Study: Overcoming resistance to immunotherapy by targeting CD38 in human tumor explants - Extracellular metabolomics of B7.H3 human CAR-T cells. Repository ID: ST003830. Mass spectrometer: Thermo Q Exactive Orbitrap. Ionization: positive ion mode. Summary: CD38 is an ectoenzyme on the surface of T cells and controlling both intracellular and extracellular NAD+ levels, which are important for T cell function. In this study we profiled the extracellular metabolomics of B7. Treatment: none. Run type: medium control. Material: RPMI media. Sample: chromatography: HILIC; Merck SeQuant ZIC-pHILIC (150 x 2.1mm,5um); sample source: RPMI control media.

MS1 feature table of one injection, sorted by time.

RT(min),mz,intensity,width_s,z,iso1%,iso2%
8.23,244.064,1.0e6,10,-,-,-
8.23,292.142,8.3e5,33,-,-,-
8.23,186.076,7.5e5,26,-,-,-
8.23,173.092,6.1e5,32,-,-,-
8.23,261.054,5.4e5,7,-,-,-
8.23,271.092,5.1e5,28,-,-,-
8.23,311.037,4.3e5,13,-,-,-
8.24,261.108,1.8e6,13,-,-,-
8.24,951.045,1.6e6,25,-,-,-
8.26,283.140,3.3e6,17,1,15,-
8.26,232.082,2.5e6,14,-,-,-
8.26,951.379,6.5e5,9,-,-,-
8.26,321.093,4.6e5,41,-,-,-
8.28,114.066,2.5e6,16,-,-,-
8.28,74.024,2.4e6,8,-,-,-
8.28,231.145,1.7e6,14,-,-,-
8.28,198.088,1.2e6,15,-,-,-
8.28,309.127,1.1e6,5,-,-,-
8.28,73.076,7.2e5,3,-,-,-
8.28,951.489,4.6e5,17,-,-,-
8.28,365.174,4.2e5,22,-,-,-
8.28,140.071,4.0e5,29,-,-,-
8.28,142.575,3.5e5,10,-,-,-
8.28,216.113,3.3e5,48,-,-,-
8.30,238.071,3.2e6,13,1,12,-
8.30,142.074,2.2e6,14,-,-,-
8.30,950.823,2.1e6,26,-,-,-
8.30,166.061,1.9e6,12,-,-,-
8.30,242.066,1.8e6,12,-,-,-
8.30,75.026,1.8e6,14,-,-,-
8.30,167.053,1.7e6,13,-,-,-
8.30,204.009,1.2e6,9,-,-,-
8.30,226.071,1.1e6,14,-,-,-
8.30,951.268,8.9e5,21,-,-,-
8.30,164.067,7.1e5,35,-,-,-
8.30,255.134,5.8e5,16,-,-,-
8.30,165.996,5.6e5,14,-,-,-
8.30,166.110,5.3e5,15,-,-,-
8.30,194.097,5.0e5,12,-,-,-
8.30,158.056,4.4e5,16,-,-,-
